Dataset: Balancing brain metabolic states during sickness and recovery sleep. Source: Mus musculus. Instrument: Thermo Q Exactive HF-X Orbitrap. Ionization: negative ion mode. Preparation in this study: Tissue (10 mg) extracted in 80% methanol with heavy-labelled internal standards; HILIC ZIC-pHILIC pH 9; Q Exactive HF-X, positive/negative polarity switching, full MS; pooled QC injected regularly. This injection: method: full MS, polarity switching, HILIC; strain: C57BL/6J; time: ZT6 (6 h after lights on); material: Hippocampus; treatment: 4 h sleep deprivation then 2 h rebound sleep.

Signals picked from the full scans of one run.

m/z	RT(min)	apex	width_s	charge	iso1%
128.035	0.07	5.2e6	13	-	-
91.022	0.13	5.5e6	7	-	-
166.054	0.22	9.6e6	14	-	-
94.980	0.24	8.5e6	5	-	-
128.035	0.24	4.8e6	7	-	-
94.980	0.32	9.0e6	21	-	-
166.054	0.35	9.5e6	6	-	-
166.054	0.43	9.2e6	5	-	-
166.054	0.49	1.0e7	7	-	-
94.980	0.71	9.1e6	18	-	-
91.022	0.75	5.5e6	36	-	-
166.054	0.85	1.0e7	8	-	-
94.980	0.85	9.3e6	7	-	-
94.980	0.92	9.7e6	28	-	-
166.054	0.94	9.9e6	9	-	-
94.980	1.04	8.9e6	7	-	-
115.076	1.10	5.2e6	12	-	-
325.183	1.25	4.6e7	9	1	18
311.168	1.25	4.6e7	10	1	17
339.199	1.25	2.3e7	9	1	20
392.976	1.25	7.3e6	10	1	9
281.248	1.27	5.5e7	4	1	21
265.147	1.27	2.8e7	6	1	13
297.152	1.27	1.6e7	9	1	17
834.529	1.27	7.7e6	7	1	50
327.232	1.28	1.3e7	9	1	26
303.232	1.30	2.9e8	10	1	22
255.232	1.30	1.3e8	23	1	14
115.076	1.30	5.4e6	8	-	-
106.041	1.34	1.0e7	6	1	4
695.427	1.40	2.0e7	11	1	43
91.022	1.40	5.2e6	37	-	-
157.123	1.43	6.8e6	11	-	-
283.264	1.49	5.5e8	17	1	20
357.300	1.49	5.1e6	14	1	21
70.817	1.49	4.9e6	11	-	-
282.280	1.51	1.5e8	18	1	18
256.236	1.51	2.0e7	9	1	8
413.196	1.51	4.9e6	13	1	25
279.123	1.53	5.5e6	14	1	17
254.248	1.54	9.8e6	17	1	15
182.964	1.54	6.6e6	4	-	-
106.041	1.58	5.5e6	4	-	-
524.277	1.60	5.7e6	15	1	30
163.076	1.66	6.9e6	6	1	10
115.076	1.69	6.2e6	26	-	-
166.054	1.73	5.6e6	25	-	-
151.040	1.75	7.9e6	22	-	-
582.340	1.75	5.0e6	8	1	29
409.235	1.77	1.2e7	7	1	22
94.980	1.77	9.2e6	22	-	-
435.250	1.77	7.8e6	9	1	23
556.325	1.79	1.5e7	7	1	26
166.054	1.80	1.1e7	4	-	-
117.055	1.80	9.1e6	3	-	-
87.045	1.80	6.2e6	47	-	-
121.029	1.80	5.5e6	13	-	-
101.061	1.80	5.4e6	17	-	-
190.144	1.80	5.1e6	3	-	-
128.035	1.84	5.6e6	35	-	-
174.956	1.88	5.2e6	7	-	-
166.054	1.90	1.7e7	8	1	5
94.980	1.90	9.5e6	6	-	-
128.035	1.92	6.0e6	9	-	-
89.024	1.95	2.6e7	4	1	3
75.009	1.99	2.2e8	4	-	-
94.980	1.99	9.5e6	26	-	-
75.009	2.01	3.4e8	3	-	-
75.008	2.05	4.6e8	4	-	-
128.035	2.07	6.2e6	4	-	-
91.022	2.07	5.2e6	16	-	-
75.009	2.09	5.5e8	6	1	0
75.009	2.12	5.9e8	4	1	0
76.012	2.12	1.5e7	4	-	-
75.008	2.16	6.2e8	8	1	0
76.012	2.16	1.5e7	12	-	-
128.035	2.18	6.7e6	7	-	-
75.014	2.20	6.4e6	4	1	4
75.004	2.20	6.2e6	10	-	-
115.076	2.20	5.3e6	19	-	-
76.012	2.22	1.5e7	8	-	-
75.014	2.23	6.2e6	3	1	3
128.035	2.25	6.4e6	11	-	-
75.014	2.25	6.0e6	4	1	3
87.045	2.25	4.8e6	44	-	-
149.000	2.27	9.7e6	9	-	-
75.008	2.29	6.2e8	11	1	2
149.000	2.33	1.1e7	11	1	4
75.003	2.33	6.4e6	9	1	3
91.022	2.33	5.1e6	16	-	-
75.008	2.38	5.5e8	12	-	-
94.980	2.42	8.4e6	7	-	-
128.035	2.44	5.6e6	18	-	-
75.009	2.46	2.3e7	6	-	-
75.010	2.46	5.5e6	9	-	-
75.008	2.51	3.1e8	4	1	3
75.008	2.55	2.7e8	6	1	2
94.980	2.55	9.9e6	8	-	-
255.232	2.57	5.2e6	70	-	-
89.024	2.61	7.7e6	16	-	-
166.054	2.63	8.8e6	7	-	-
106.041	2.65	2.0e7	7	-	-
106.041	2.68	2.4e7	6	1	15
89.024	2.70	1.0e7	6	-	-
106.041	2.72	7.2e7	4	1	5
83.025	2.72	8.7e6	6	-	-
107.036	2.72	7.4e6	6	-	-
109.040	2.72	6.3e6	6	-	-
91.030	2.72	5.1e6	6	-	-
149.000	2.78	8.6e6	21	1	4
75.009	2.80	1.6e8	17	-	-
94.980	2.81	1.1e7	18	-	-
166.054	2.85	1.0e7	9	-	-
83.025	2.85	9.0e6	6	1	4
106.041	2.87	6.6e7	7	1	6
109.040	2.89	5.7e6	8	1	5
237.124	2.91	1.2e7	8	1	13
107.036	2.91	9.6e6	8	1	4
89.024	2.93	2.1e7	7	-	-
121.029	2.93	1.1e7	6	1	12
264.136	2.95	2.8e7	3	1	12
75.009	2.95	1.3e7	8	-	-
176.038	2.95	9.9e6	4	1	1
556.325	2.95	8.7e6	4	1	25
409.235	2.95	6.6e6	4	1	22
117.055	2.95	5.9e6	4	-	-
89.024	2.96	4.2e7	6	-	-
129.019	2.96	1.0e7	4	1	5
113.035	2.96	9.8e6	3	-	-
125.035	2.96	8.3e6	3	-	-
122.044	2.96	5.8e6	3	1	6
94.980	2.98	1.2e7	4	-	-
89.024	3.00	9.6e7	3	1	5
94.980	3.04	1.3e7	29	-	-
89.024	3.08	3.0e8	3	-	-
166.054	3.13	1.1e7	35	-	-
89.024	3.19	5.3e8	8	1	0
218.103	3.21	1.7e7	24	1	11
89.024	3.23	5.4e8	4	1	4
166.017	3.23	7.3e6	7	1	4
89.024	3.28	7.1e8	8	-	-
89.031	3.34	8.1e6	4	-	-
90.027	3.43	3.8e7	4	1	1
89.024	3.45	1.1e9	7	1	0
111.020	3.45	5.5e6	9	1	6
89.017	3.49	1.4e7	8	-	-
89.024	3.54	2.2e9	11	-	-
89.024	3.58	1.8e9	4	1	4
187.041	3.62	3.7e7	11	1	5
186.045	3.62	9.7e6	9	1	6
221.012	3.62	6.6e6	3	-	-
89.024	3.64	2.0e9	4	1	4
87.009	3.66	5.3e6	6	-	-
89.024	3.67	2.1e9	6	1	4
89.031	3.71	1.1e7	4	-	-
89.018	3.71	8.0e6	9	-	-
94.980	3.73	1.2e7	4	-	-
89.031	3.73	7.2e6	7	-	-
166.054	3.75	1.1e7	39	-	-
181.050	3.75	9.9e6	9	1	11
115.076	3.75	4.8e6	18	-	-
106.041	3.77	5.7e6	7	-	-
89.024	3.79	5.9e8	9	1	3
94.980	3.79	1.2e7	6	-	-
134.047	3.84	2.0e7	7	1	7
106.041	3.88	6.0e6	6	1	4
89.024	3.92	2.8e8	7	-	-
94.980	3.92	1.3e7	16	-	-
115.076	3.94	4.9e6	19	-	-
134.047	3.96	1.6e8	12	-	-
135.050	4.01	8.8e6	18	1	2
191.019	4.03	5.6e6	9	-	-
266.089	4.05	1.2e7	17	1	12
533.185	4.05	5.3e6	12	1	20
134.047	4.09	1.5e8	12	1	6
129.019	4.09	5.7e6	26	-	-
94.980	4.10	1.3e7	8	-	-
191.019	4.14	6.1e6	4	-	-
115.076	4.16	5.0e6	15	-	-
129.019	4.18	6.3e6	8	-	-
94.980	4.22	1.2e7	5	-	-
106.041	4.22	5.3e6	8	1	6
89.024	4.25	1.1e7	10	-	-
94.980	4.27	1.2e7	7	-	-
134.047	4.29	4.4e7	5	1	6
134.047	4.33	2.9e7	5	-	-
166.054	4.37	1.1e7	14	-	-
135.066	4.39	9.4e6	6	-	-
191.019	4.41	7.1e6	16	-	-
128.035	4.41	5.0e6	27	-	-
94.980	4.44	1.3e7	6	-	-
134.047	4.44	1.2e7	7	-	-
89.024	4.44	8.4e6	9	-	-
135.066	4.46	2.8e7	5	-	-
129.019	4.48	7.6e6	16	-	-
91.040	4.48	6.9e6	11	1	3
106.041	4.50	6.0e6	6	1	5
166.054	4.52	1.1e7	47	-	-
124.991	4.56	8.3e6	4	-	-
87.045	4.57	7.3e6	8	-	-
